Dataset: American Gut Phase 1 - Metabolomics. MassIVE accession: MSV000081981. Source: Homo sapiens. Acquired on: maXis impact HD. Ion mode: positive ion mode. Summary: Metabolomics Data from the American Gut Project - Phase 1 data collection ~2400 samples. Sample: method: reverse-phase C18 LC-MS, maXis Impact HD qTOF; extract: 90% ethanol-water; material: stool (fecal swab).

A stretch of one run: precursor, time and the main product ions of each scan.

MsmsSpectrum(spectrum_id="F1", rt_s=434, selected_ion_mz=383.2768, masses=np.array([139.1062, 167.1444, 243.1122, 262.1436, 285.1216, 318.2242, 322.3143, 322.9171, 369.2078, 383.2755]), heights=np.array([27, 25, 25, 23, 37, 38, 24, 40, 34, 999]))

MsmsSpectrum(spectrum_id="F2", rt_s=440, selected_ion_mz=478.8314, masses=np.array([85.0997, 89.0589, 127.1446, 133.0888, 166.0886, 250.1811, 283.2628, 284.2657, 362.2184, 443.3492]), heights=np.array([242, 329, 155, 228, 228, 169, 999, 196, 287, 205]))

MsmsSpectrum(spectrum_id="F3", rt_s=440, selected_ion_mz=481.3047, masses=np.array([89.0558, 117.0933, 133.0850, 134.0977, 210.1227, 232.1255, 243.1495, 283.2618, 284.2630, 481.3045]), heights=np.array([156, 186, 498, 120, 132, 198, 108, 348, 153, 999]))

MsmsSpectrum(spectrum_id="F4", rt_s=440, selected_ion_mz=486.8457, masses=np.array([89.0610, 133.0845, 155.0978, 177.1104, 178.1149, 222.1498, 351.6968, 374.2165, 478.3509, 486.8438]), heights=np.array([999, 599, 409, 828, 380, 390, 390, 438, 438, 428]))

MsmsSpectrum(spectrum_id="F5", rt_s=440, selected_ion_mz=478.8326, masses=np.array([89.0580, 98.9809, 133.0858, 177.1103, 188.1047, 210.1136, 283.2648, 315.7400, 328.2070, 419.2312]), heights=np.array([608, 155, 261, 175, 167, 155, 999, 188, 163, 188]))

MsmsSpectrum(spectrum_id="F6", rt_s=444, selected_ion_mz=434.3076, masses=np.array([89.0581, 98.9825, 116.9953, 133.0845, 154.9478, 177.1131, 188.1031, 210.1219, 253.2524, 355.2436]), heights=np.array([212, 999, 122, 196, 82, 66, 138, 162, 80, 85]))

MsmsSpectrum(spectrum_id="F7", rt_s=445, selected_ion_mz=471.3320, masses=np.array([95.0820, 137.1281, 177.1110, 205.9741, 236.0083, 242.2746, 293.2281, 322.3079, 469.2151, 471.3298]), heights=np.array([45, 41, 48, 36, 38, 50, 48, 41, 40, 999]))

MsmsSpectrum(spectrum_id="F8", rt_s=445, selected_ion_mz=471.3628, masses=np.array([116.0689, 151.1469, 187.0978, 254.1454, 278.7609, 292.0688, 313.2739, 342.2364, 391.1732, 428.9174]), heights=np.array([682, 780, 731, 999, 974, 999, 828, 755, 974, 804]))

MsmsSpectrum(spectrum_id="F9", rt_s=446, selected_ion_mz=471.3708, masses=np.array([87.0415, 89.0570, 99.1126, 133.0840, 139.1078, 215.1020, 305.9319, 307.2092, 313.2831, 469.3102]), heights=np.array([414, 341, 329, 463, 414, 329, 341, 353, 329, 999]))

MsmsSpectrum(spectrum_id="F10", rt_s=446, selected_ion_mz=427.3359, masses=np.array([109.0981, 145.0999, 151.1160, 227.0059, 228.0263, 263.2405, 269.1714, 321.1623, 425.2810, 427.3362]), heights=np.array([92, 112, 165, 102, 97, 107, 146, 112, 383, 999]))

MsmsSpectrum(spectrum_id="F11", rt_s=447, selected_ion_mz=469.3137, masses=np.array([175.0976, 188.1296, 239.1276, 266.1421, 309.2142, 355.2583, 367.6941, 386.7692, 466.5289, 469.3123]), heights=np.array([56, 49, 42, 39, 52, 53, 38, 42, 87, 999]))

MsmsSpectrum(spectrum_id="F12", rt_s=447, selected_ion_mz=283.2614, masses=np.array([83.0807, 88.0738, 95.0821, 99.0403, 129.0862, 133.0867, 214.2523, 216.8499, 259.1328, 283.2596]), heights=np.array([47, 244, 66, 72, 69, 64, 58, 80, 141, 999]))

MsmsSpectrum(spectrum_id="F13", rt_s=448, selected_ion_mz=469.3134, masses=np.array([89.0582, 157.9195, 231.1054, 411.3039, 449.3907, 450.3900, 466.5495, 466.7962, 467.5198, 469.3145]), heights=np.array([20, 16, 15, 23, 19, 17, 19, 19, 19, 999]))

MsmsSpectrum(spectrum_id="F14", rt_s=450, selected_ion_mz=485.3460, masses=np.array([81.0677, 117.0845, 133.0839, 154.1184, 201.1485, 277.2797, 375.2799, 427.3395, 483.4055, 485.3444]), heights=np.array([52, 54, 47, 58, 60, 69, 80, 71, 64, 999]))

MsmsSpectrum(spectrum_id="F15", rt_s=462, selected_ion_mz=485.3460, masses=np.array([83.0903, 87.0425, 125.1345, 155.0204, 320.1143, 411.3013, 482.3515, 483.2969, 483.3563, 485.3479]), heights=np.array([77, 135, 77, 92, 69, 72, 263, 97, 125, 999]))

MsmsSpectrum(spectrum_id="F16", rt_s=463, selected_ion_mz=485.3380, masses=np.array([86.0564, 117.0848, 167.1618, 227.1245, 232.1316, 295.1758, 439.3477, 482.4747, 483.3283, 485.3434]), heights=np.array([73, 83, 58, 56, 58, 53, 56, 75, 151, 999]))

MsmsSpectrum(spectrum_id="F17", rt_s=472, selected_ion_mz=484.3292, masses=np.array([89.0608, 109.1039, 115.1092, 168.1037, 228.2449, 268.9835, 311.2961, 312.2936, 481.2529, 481.2928]), heights=np.array([92, 85, 80, 87, 95, 72, 999, 219, 102, 82]))

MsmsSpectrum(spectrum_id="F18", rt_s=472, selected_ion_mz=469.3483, masses=np.array([133.0852, 199.1230, 242.2698, 283.1888, 349.3012, 437.3358, 466.5349, 467.2669, 467.5452, 469.3463]), heights=np.array([85, 61, 57, 75, 77, 77, 142, 73, 148, 999]))

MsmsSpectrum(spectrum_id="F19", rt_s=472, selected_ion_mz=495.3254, masses=np.array([81.0700, 89.0583, 99.1108, 112.8495, 133.0851, 221.1290, 298.2889, 311.2935, 312.2990, 495.3197]), heights=np.array([60, 220, 52, 41, 136, 63, 62, 786, 203, 999]))

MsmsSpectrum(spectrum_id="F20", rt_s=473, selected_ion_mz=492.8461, masses=np.array([87.0419, 89.0575, 133.0885, 177.1087, 186.1246, 219.2021, 265.1613, 311.2949, 312.2911, 484.8179]), heights=np.array([294, 376, 197, 163, 190, 116, 151, 999, 174, 132]))

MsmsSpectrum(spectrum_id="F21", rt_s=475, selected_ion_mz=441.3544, masses=np.array([85.0999, 165.1577, 190.1220, 194.1972, 203.1218, 225.1732, 312.2968, 324.9821, 438.5007, 441.3541]), heights=np.array([51, 46, 44, 48, 43, 41, 46, 58, 64, 999]))

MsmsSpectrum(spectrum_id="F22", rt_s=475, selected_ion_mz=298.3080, masses=np.array([83.1071, 102.0898, 135.1141, 226.1767, 256.2626, 256.2966, 257.2411, 257.2635, 280.2313, 282.2719]), heights=np.array([106, 85, 109, 120, 999, 155, 106, 127, 138, 155]))

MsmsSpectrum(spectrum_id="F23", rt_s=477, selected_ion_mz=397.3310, masses=np.array([126.0513, 167.1459, 177.1681, 203.1807, 311.2920, 329.8102, 378.3277, 397.3322]), heights=np.array([87, 100, 68, 81, 61, 100, 78, 999]))

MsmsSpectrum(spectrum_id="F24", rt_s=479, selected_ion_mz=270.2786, masses=np.array([85.0990, 151.1505, 172.0861, 253.2085, 268.2602, 270.2761]), heights=np.array([53, 55, 53, 51, 59, 999]))

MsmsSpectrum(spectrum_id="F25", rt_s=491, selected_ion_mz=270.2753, masses=np.array([85.0992, 94.0391, 97.0968, 112.0751, 124.0829, 181.1050, 182.9543, 213.8725, 228.2314, 270.2793]), heights=np.array([33, 33, 27, 24, 28, 37, 21, 31, 30, 999]))

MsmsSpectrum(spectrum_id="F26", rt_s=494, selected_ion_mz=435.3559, masses=np.array([98.9829, 116.9957, 133.0887, 197.0084, 267.1695]), heights=np.array([999, 110, 30, 30, 106]))

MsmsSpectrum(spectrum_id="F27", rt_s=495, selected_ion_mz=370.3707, masses=np.array([91.0570, 226.1090, 243.2177, 259.2354, 268.9680, 270.2800, 299.0536, 352.3118, 352.3541, 368.3304]), heights=np.array([79, 93, 96, 86, 124, 79, 117, 83, 999, 152]))

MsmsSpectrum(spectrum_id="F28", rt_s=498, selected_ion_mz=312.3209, masses=np.array([99.0415, 102.0756, 137.0981, 156.1390, 163.1478, 200.0827, 287.0832, 309.3252, 310.3524, 312.3247]), heights=np.array([78, 75, 75, 66, 60, 63, 87, 57, 81, 999]))

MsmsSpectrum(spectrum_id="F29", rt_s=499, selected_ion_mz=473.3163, masses=np.array([173.0387, 249.0664, 305.1321, 345.1327, 361.1907, 362.1984, 417.2599, 418.2545, 471.3311, 473.3197]), heights=np.array([246, 804, 762, 120, 928, 123, 522, 156, 474, 999]))

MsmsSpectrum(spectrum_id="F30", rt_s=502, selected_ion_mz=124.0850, masses=np.array([83.0598, 84.0643, 97.0757, 124.0855]), heights=np.array([33, 45, 47, 999]))

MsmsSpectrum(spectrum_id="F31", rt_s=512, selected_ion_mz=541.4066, masses=np.array([81.0292, 82.0386, 87.0402, 175.1396, 200.1170, 203.1276, 281.2933, 282.2744, 538.5443, 541.4072]), heights=np.array([63, 71, 145, 71, 65, 63, 115, 101, 67, 999]))

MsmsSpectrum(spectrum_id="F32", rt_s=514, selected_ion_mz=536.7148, masses=np.array([81.0317, 117.0904, 137.1012, 186.1251, 254.2183, 255.2334, 282.2772, 283.2792, 299.3099, 371.1006]), heights=np.array([181, 155, 93, 104, 113, 110, 999, 175, 116, 198]))

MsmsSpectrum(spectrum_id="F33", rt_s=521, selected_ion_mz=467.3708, masses=np.array([116.9956, 221.1327, 227.2007, 239.1453, 240.1545, 300.0638, 342.3476, 432.0992, 449.4559, 467.3733]), heights=np.array([98, 95, 147, 144, 121, 147, 104, 111, 95, 999]))

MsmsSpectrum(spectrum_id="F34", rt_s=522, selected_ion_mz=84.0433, masses=np.array([83.0576, 84.0425, 84.2390, 84.3571]), heights=np.array([106, 999, 82, 109]))

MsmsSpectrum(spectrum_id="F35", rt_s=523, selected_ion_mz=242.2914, masses=np.array([85.0993, 214.1439, 225.1786]), heights=np.array([999, 294, 196]))

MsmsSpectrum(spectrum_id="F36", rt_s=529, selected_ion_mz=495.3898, masses=np.array([87.0440, 98.9837, 115.0747, 127.1458, 133.1026, 267.1703, 435.3596, 436.3720, 457.3454, 492.5635]), heights=np.array([44, 999, 55, 43, 61, 55, 223, 52, 66, 57]))

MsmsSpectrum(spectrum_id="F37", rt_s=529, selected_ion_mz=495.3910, masses=np.array([98.9823, 111.1152, 117.0775, 129.1263, 267.1747, 421.3564, 435.3571, 457.3422, 480.8745, 493.5310]), heights=np.array([999, 45, 50, 47, 195, 44, 191, 77, 50, 56]))

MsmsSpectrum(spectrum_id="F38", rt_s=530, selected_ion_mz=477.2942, masses=np.array([98.9826, 116.9931, 267.1707, 435.3614, 436.3618]), heights=np.array([999, 32, 106, 142, 84]))

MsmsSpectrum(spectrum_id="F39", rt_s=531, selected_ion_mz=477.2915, masses=np.array([98.9825, 116.9916, 267.1729, 365.1702, 435.3618, 436.3596]), heights=np.array([999, 108, 100, 36, 125, 46]))

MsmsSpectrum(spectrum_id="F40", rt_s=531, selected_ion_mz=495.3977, masses=np.array([85.1011, 98.9821, 117.0935, 119.0841, 162.9157, 175.1384, 267.1731, 435.3578, 453.3332, 457.3266]), heights=np.array([132, 999, 58, 109, 66, 80, 185, 220, 74, 80]))

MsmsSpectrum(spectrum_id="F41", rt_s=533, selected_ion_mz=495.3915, masses=np.array([98.9823, 108.0803, 112.1174, 267.1696, 268.1879, 435.3592, 436.3696, 457.3410, 493.2339, 493.5555]), heights=np.array([999, 49, 38, 160, 43, 131, 55, 99, 53, 83]))

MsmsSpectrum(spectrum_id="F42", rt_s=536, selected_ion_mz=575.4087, masses=np.array([81.0273, 117.0885, 120.0964, 175.1312, 186.1213, 215.1416, 233.1741, 291.2160, 419.3991, 575.4144]), heights=np.array([198, 999, 117, 201, 470, 529, 308, 222, 117, 310]))

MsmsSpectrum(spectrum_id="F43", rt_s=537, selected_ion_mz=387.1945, masses=np.array([115.0664, 131.0833, 239.2337, 283.1469, 302.2047, 340.3316, 368.3893, 371.2108, 385.2562, 385.2848]), heights=np.array([555, 666, 510, 466, 532, 710, 510, 488, 777, 999]))

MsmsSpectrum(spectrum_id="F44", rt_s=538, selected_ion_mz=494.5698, masses=np.array([98.9827, 123.1119, 174.1180, 267.1721, 285.1771, 327.2048, 435.3612, 457.2328, 457.8233, 494.5627]), heights=np.array([999, 49, 60, 243, 49, 67, 221, 63, 52, 210]))

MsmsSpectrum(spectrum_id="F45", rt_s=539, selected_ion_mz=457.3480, masses=np.array([81.0651, 85.0254, 121.0976, 254.9819, 269.7853, 297.1606, 411.2799, 421.3354, 439.2032, 454.5346]), heights=np.array([848, 757, 757, 999, 787, 878, 848, 878, 817, 696]))

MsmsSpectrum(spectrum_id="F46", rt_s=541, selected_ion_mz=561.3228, masses=np.array([124.0854, 281.2978, 282.2789, 283.2818, 299.3071, 309.3258, 310.3103, 327.3362, 559.3809, 561.3248]), heights=np.array([126, 77, 967, 72, 163, 151, 999, 135, 73, 109]))

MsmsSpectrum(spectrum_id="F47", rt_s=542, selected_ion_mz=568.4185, masses=np.array([281.2939, 282.2787, 283.2828, 299.3029, 309.3264, 310.3093, 311.3123, 327.3348, 565.5682, 566.5693]), heights=np.array([102, 948, 219, 225, 184, 999, 257, 183, 885, 461]))

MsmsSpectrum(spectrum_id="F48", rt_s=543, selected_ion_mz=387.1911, masses=np.array([149.1312, 191.0292, 205.0497, 216.0854, 261.1819, 283.1555, 294.1358, 368.3802, 371.0889, 385.2449]), heights=np.array([277, 361, 347, 361, 458, 347, 277, 291, 389, 999]))

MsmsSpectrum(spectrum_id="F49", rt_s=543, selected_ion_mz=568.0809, masses=np.array([281.2924, 282.2782, 283.2827, 299.3031, 309.3232, 310.3092, 311.3112, 327.3348, 565.5662, 566.5706]), heights=np.array([132, 875, 210, 130, 155, 999, 145, 179, 695, 302]))

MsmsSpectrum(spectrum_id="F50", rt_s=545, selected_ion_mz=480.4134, masses=np.array([98.9826, 100.9863, 143.0883, 226.2107, 282.2828, 283.2852, 434.3724, 435.3633, 436.3640, 437.3619]), heights=np.array([999, 196, 95, 171, 215, 171, 95, 147, 163, 106]))

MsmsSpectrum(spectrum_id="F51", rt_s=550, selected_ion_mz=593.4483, masses=np.array([81.0287, 117.0886, 146.1102, 175.1319, 186.1196, 264.2682, 282.2783, 310.3094, 576.5763, 577.5712]), heights=np.array([312, 784, 233, 376, 202, 999, 250, 480, 399, 202]))

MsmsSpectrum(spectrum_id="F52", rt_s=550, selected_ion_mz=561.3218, masses=np.array([87.0428, 124.0841, 175.1321, 282.2764, 299.3061, 309.3260, 310.3093, 327.3267, 559.3795, 561.3217]), heights=np.array([81, 480, 95, 999, 138, 118, 865, 104, 636, 339]))

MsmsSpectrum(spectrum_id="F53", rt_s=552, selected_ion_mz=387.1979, masses=np.array([147.1193, 153.0019, 160.0660, 191.1812, 219.1739, 223.0711, 341.1939, 385.2527, 385.2933, 387.1987]), heights=np.array([65, 43, 65, 45, 54, 73, 132, 334, 99, 999]))

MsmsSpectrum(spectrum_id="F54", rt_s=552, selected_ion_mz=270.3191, masses=np.array([85.0976, 97.0735, 101.0558, 117.0711, 123.9180, 170.1151, 186.1073, 223.2027, 243.1224, 251.0831]), heights=np.array([999, 519, 653, 461, 423, 461, 461, 519, 423, 403]))

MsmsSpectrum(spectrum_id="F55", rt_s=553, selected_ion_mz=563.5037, masses=np.array([281.2924, 282.2778, 283.2793, 299.3099, 309.3230, 310.3100, 311.3084, 327.3368, 561.2597, 561.3239]), heights=np.array([179, 999, 162, 227, 137, 793, 178, 124, 48, 309]))

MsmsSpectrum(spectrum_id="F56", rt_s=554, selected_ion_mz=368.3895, masses=np.array([87.0445, 135.1108, 183.1879, 197.0461, 256.2638, 298.7866, 349.2284, 355.0717, 366.2231, 368.3891]), heights=np.array([74, 80, 157, 106, 183, 74, 97, 66, 66, 999]))

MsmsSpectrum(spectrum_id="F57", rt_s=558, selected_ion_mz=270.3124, masses=np.array([85.1015, 137.0646, 140.0922, 155.0582, 168.0971, 175.0360, 202.8623, 202.9564, 224.2122, 270.3161]), heights=np.array([78, 110, 85, 85, 78, 75, 72, 56, 91, 999]))

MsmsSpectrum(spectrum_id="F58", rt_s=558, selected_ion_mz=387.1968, masses=np.array([90.0647, 130.0462, 130.0836, 189.1290, 226.0509, 245.0959, 339.3428, 341.2005, 385.2544, 387.1988]), heights=np.array([50, 50, 54, 74, 48, 52, 74, 135, 85, 999]))

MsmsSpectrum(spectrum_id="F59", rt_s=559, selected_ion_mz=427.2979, masses=np.array([80.0579, 85.0271, 97.0617, 165.0896, 179.1723, 187.1085, 357.2227, 425.2776, 425.4864, 427.2988]), heights=np.array([103, 71, 78, 91, 81, 74, 107, 120, 74, 999]))

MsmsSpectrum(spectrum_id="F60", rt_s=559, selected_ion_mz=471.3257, masses=np.array([89.0571, 134.0474, 149.1312, 175.1474, 284.2671, 303.9818, 371.2983, 468.5364, 469.2589, 471.3270]), heights=np.array([70, 70, 72, 80, 70, 72, 57, 67, 70, 999]))

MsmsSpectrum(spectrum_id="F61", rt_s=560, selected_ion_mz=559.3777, masses=np.array([84.0416, 87.0405, 124.0853, 233.1793, 283.1532, 435.3582, 457.3030, 556.3681, 557.4121, 557.5373]), heights=np.array([184, 234, 999, 159, 179, 169, 199, 174, 189, 174]))

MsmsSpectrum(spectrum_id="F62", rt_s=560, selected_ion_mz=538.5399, masses=np.array([101.0686, 211.2128, 280.2173, 281.2895, 282.2784, 283.2777, 284.2956, 299.3055, 536.5715, 538.5379]), heights=np.array([91, 93, 89, 126, 999, 173, 152, 141, 112, 158]))

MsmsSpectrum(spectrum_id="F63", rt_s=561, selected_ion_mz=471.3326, masses=np.array([98.9790, 121.1021, 123.1124, 225.1641, 231.1475, 303.3095, 305.8102, 348.1880, 469.3439, 471.3291]), heights=np.array([57, 65, 47, 53, 49, 47, 71, 47, 69, 999]))

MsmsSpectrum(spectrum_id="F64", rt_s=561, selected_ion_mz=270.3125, masses=np.array([97.0650, 152.0116, 254.2480, 270.3136]), heights=np.array([78, 81, 67, 999]))

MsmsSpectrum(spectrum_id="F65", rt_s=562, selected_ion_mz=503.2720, masses=np.array([83.0821, 225.0448, 245.0839, 272.2260, 283.2678, 335.2190, 381.2912, 456.6865, 457.2776, 474.0145]), heights=np.array([864, 810, 594, 783, 756, 999, 756, 621, 918, 756]))

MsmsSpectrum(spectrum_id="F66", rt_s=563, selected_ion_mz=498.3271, masses=np.array([87.0423, 98.9835, 116.9942, 169.1328, 311.1483, 435.3650, 436.3607, 457.3424, 495.5694, 498.3243]), heights=np.array([105, 999, 129, 83, 91, 94, 134, 370, 250, 97]))

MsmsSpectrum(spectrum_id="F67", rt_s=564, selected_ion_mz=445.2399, masses=np.array([203.1815, 223.0509, 342.1888, 359.2036, 386.0266, 399.2380, 406.4030, 443.2739, 443.3237, 445.2397]), heights=np.array([79, 70, 73, 92, 86, 339, 76, 120, 371, 999]))

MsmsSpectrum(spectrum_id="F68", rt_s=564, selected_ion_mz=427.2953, masses=np.array([165.0861, 170.0785, 172.1170, 175.1137, 210.9106, 227.1808, 285.8106, 337.3479, 369.2906, 406.9880]), heights=np.array([628, 657, 599, 685, 571, 599, 857, 970, 571, 999]))

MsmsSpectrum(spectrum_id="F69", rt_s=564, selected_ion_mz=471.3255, masses=np.array([135.1015, 284.8244, 301.1007, 406.9784, 425.3271, 447.2938, 450.4740, 469.2381, 469.3194, 471.3305]), heights=np.array([85, 108, 71, 91, 119, 91, 71, 78, 115, 999]))

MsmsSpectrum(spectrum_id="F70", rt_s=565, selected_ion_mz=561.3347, masses=np.array([98.9823, 124.0900, 262.2597, 282.2789, 299.3003, 310.3098, 323.3154, 327.3355, 515.3213, 559.3817]), heights=np.array([123, 123, 172, 676, 166, 646, 117, 145, 212, 999]))

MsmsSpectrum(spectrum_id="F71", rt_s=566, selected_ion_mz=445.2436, masses=np.array([108.0803, 151.0901, 155.0712, 233.1507, 252.0763, 341.1956, 399.2312, 429.1052, 443.3319, 445.2403]), heights=np.array([81, 61, 64, 57, 72, 64, 195, 66, 561, 999]))

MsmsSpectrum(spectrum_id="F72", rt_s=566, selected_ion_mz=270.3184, masses=np.array([125.0186, 227.1378, 254.2112, 270.3147]), heights=np.array([43, 59, 84, 999]))

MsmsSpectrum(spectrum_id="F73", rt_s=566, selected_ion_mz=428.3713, masses=np.array([85.0289, 86.0323, 99.0388, 119.0859, 131.0862, 167.0706, 184.1367, 221.1160, 330.0071, 428.3696]), heights=np.array([250, 291, 281, 500, 302, 395, 385, 239, 260, 999]))

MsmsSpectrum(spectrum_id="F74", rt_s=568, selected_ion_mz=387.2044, masses=np.array([95.0870, 149.0916, 303.7975, 339.3389, 352.2081, 367.3409, 385.2581, 385.2965, 387.2010]), heights=np.array([44, 53, 42, 44, 42, 44, 233, 127, 999]))

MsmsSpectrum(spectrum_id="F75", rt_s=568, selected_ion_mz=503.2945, masses=np.array([195.1310, 271.7030, 341.1851, 341.2221, 399.2325, 411.2741, 436.9831, 457.2806, 500.3880, 501.3405]), heights=np.array([606, 622, 819, 442, 606, 770, 393, 409, 442, 999]))

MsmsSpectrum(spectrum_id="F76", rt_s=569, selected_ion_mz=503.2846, masses=np.array([107.9681, 168.0693, 215.0932, 311.2930, 334.1262, 399.2384, 411.2698, 457.2635, 501.3672, 503.2802]), heights=np.array([58, 107, 53, 81, 53, 70, 53, 153, 307, 999]))

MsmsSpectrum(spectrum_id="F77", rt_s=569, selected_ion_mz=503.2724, masses=np.array([83.0869, 116.9950, 158.9642, 175.1239, 236.0455, 457.2715, 460.9406, 501.3443, 501.3884, 501.4369]), heights=np.array([514, 457, 400, 428, 400, 442, 400, 871, 999, 557]))

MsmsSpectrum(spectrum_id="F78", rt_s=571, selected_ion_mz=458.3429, masses=np.array([119.0833, 133.0853, 153.0856, 193.0395, 200.0219, 313.0506, 376.2197, 410.0802, 411.2651, 458.3440]), heights=np.array([359, 563, 359, 333, 320, 333, 346, 333, 346, 999]))

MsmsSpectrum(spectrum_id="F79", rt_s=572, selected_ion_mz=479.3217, masses=np.array([85.0995, 98.9817, 116.9929, 256.2644, 267.1705, 311.1404, 435.3618, 436.3693, 477.3208, 479.3250]), heights=np.array([76, 999, 71, 179, 95, 79, 123, 117, 68, 669]))

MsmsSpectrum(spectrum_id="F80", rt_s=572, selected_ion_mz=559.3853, masses=np.array([124.0846, 177.1171, 203.1252, 262.9000, 267.1672, 343.7864, 399.2463, 513.3644, 557.3688, 559.3807]), heights=np.array([259, 121, 171, 109, 106, 112, 97, 115, 162, 999]))

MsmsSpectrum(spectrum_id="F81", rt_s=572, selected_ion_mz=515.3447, masses=np.array([90.9792, 98.9743, 171.0201, 176.9574, 257.1888, 288.2884, 436.3594, 469.3410, 512.4967, 513.7947]), heights=np.array([426, 514, 441, 999, 529, 500, 485, 970, 514, 470]))

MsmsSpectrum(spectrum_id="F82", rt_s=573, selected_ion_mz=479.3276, masses=np.array([98.9834, 116.9944, 124.9374, 199.1716, 228.2303, 229.2347, 256.2614, 268.1680, 435.3606, 479.3253]), heights=np.array([999, 61, 58, 61, 55, 54, 111, 88, 121, 696]))

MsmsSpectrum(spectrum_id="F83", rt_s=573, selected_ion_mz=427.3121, masses=np.array([82.9446, 85.0272, 86.0316, 90.9753, 124.0828, 165.0851, 231.8797, 235.1135, 279.1966]), heights=np.array([361, 999, 425, 446, 468, 489, 680, 786, 595]))

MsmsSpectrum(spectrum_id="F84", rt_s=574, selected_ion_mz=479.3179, masses=np.array([98.9828, 112.0339, 116.9940, 133.0875, 256.2597, 267.1752, 268.1703, 282.2780, 435.3548, 436.3641]), heights=np.array([999, 49, 95, 47, 55, 61, 52, 49, 282, 77]))

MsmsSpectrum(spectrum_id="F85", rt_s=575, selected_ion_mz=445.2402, masses=np.array([148.0342, 387.2477, 399.0883, 399.2307, 400.2612, 442.3321, 443.3008, 443.3364, 443.4444, 445.2403]), heights=np.array([104, 107, 100, 158, 88, 85, 301, 850, 110, 999]))

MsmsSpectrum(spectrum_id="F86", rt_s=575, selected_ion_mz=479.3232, masses=np.array([87.0446, 98.9821, 116.9954, 142.9457, 167.0661, 285.1259, 307.1989, 310.7976, 435.3705, 479.3276]), heights=np.array([68, 999, 42, 53, 46, 52, 47, 47, 119, 680]))

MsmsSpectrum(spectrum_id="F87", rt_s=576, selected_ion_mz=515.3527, masses=np.array([84.0416, 87.0425, 94.0719, 203.1323, 283.2589, 306.0628, 379.1013, 512.5127, 513.3298, 515.3560]), heights=np.array([87, 70, 94, 75, 154, 65, 65, 80, 89, 999]))

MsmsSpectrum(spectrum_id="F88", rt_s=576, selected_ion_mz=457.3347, masses=np.array([99.1159, 117.0692, 119.0704, 121.9972, 187.0324, 325.1360, 403.3192, 411.2834, 415.3359, 457.3403]), heights=np.array([111, 108, 63, 72, 69, 78, 108, 87, 66, 999]))

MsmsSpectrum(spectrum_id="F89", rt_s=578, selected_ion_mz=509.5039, masses=np.array([133.0845, 233.1711, 253.2633, 254.2478, 271.2746, 281.2924, 282.2760, 299.3045, 507.3325, 509.5071]), heights=np.array([127, 82, 96, 311, 107, 113, 612, 236, 113, 999]))

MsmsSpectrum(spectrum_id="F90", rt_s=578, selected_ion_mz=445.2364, masses=np.array([175.0999, 176.9601, 177.1077, 200.0791, 276.2661, 360.0236, 399.2375, 400.2411, 443.2947, 443.3342]), heights=np.array([224, 217, 188, 174, 174, 195, 246, 579, 224, 999]))

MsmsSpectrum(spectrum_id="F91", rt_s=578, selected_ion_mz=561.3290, masses=np.array([124.0867, 125.0746, 126.0611, 282.2852, 310.3097, 515.3258, 559.3371, 559.3804, 559.5168, 561.3240]), heights=np.array([140, 80, 84, 80, 121, 119, 99, 911, 186, 999]))

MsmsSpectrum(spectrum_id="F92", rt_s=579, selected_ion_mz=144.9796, masses=np.array([88.0735, 102.0521, 121.9659, 131.9605, 144.9763]), heights=np.array([69, 63, 999, 347, 127]))

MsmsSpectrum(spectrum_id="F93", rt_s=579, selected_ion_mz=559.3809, masses=np.array([124.0873, 157.1223, 175.1310, 457.2753, 515.3141, 551.5339, 556.3578, 556.4485, 557.3830, 559.3829]), heights=np.array([270, 74, 107, 88, 123, 95, 114, 79, 105, 999]))

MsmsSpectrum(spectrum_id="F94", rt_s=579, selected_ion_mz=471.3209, masses=np.array([84.0423, 91.0526, 128.1141, 203.0313, 223.0908, 291.1877, 303.1342, 468.4240, 469.2026, 469.4295]), heights=np.array([696, 726, 696, 848, 757, 696, 878, 726, 999, 938]))

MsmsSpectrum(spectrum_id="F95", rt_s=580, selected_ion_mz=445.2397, masses=np.array([84.0471, 115.0880, 232.1409, 363.0710, 387.3162, 399.2373, 443.1730, 443.2959, 443.3373, 445.2388]), heights=np.array([88, 111, 76, 73, 85, 129, 79, 272, 240, 999]))

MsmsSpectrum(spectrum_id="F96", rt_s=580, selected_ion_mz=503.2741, masses=np.array([133.0876, 223.1344, 227.2094, 274.1422, 334.1198, 337.1223, 400.3266, 457.2768, 459.3522, 501.3507]), heights=np.array([300, 233, 233, 258, 241, 275, 283, 441, 308, 999]))

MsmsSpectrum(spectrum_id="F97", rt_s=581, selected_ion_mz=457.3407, masses=np.array([85.0235, 90.9730, 109.1049, 177.1137, 221.0952, 336.0857, 353.2249, 392.3010, 455.3291, 457.3342]), heights=np.array([72, 75, 81, 153, 92, 78, 69, 78, 165, 999]))

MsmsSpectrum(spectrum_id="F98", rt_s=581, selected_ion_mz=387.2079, masses=np.array([80.9438, 95.0843, 216.9303, 283.1517, 333.1595, 339.3468, 341.1907, 369.3953, 385.2552, 385.2898]), heights=np.array([154, 154, 115, 186, 147, 211, 519, 237, 999, 660]))

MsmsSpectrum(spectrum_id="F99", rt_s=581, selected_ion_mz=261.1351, masses=np.array([90.9752, 241.2708]), heights=np.array([999, 874]))

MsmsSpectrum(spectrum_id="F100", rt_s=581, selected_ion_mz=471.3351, masses=np.array([123.0388, 145.1155, 213.0635, 281.8204, 417.2513, 468.3845, 469.3833, 469.4237, 469.5234, 471.3283]), heights=np.array([26, 28, 25, 37, 33, 28, 36, 32, 29, 999]))
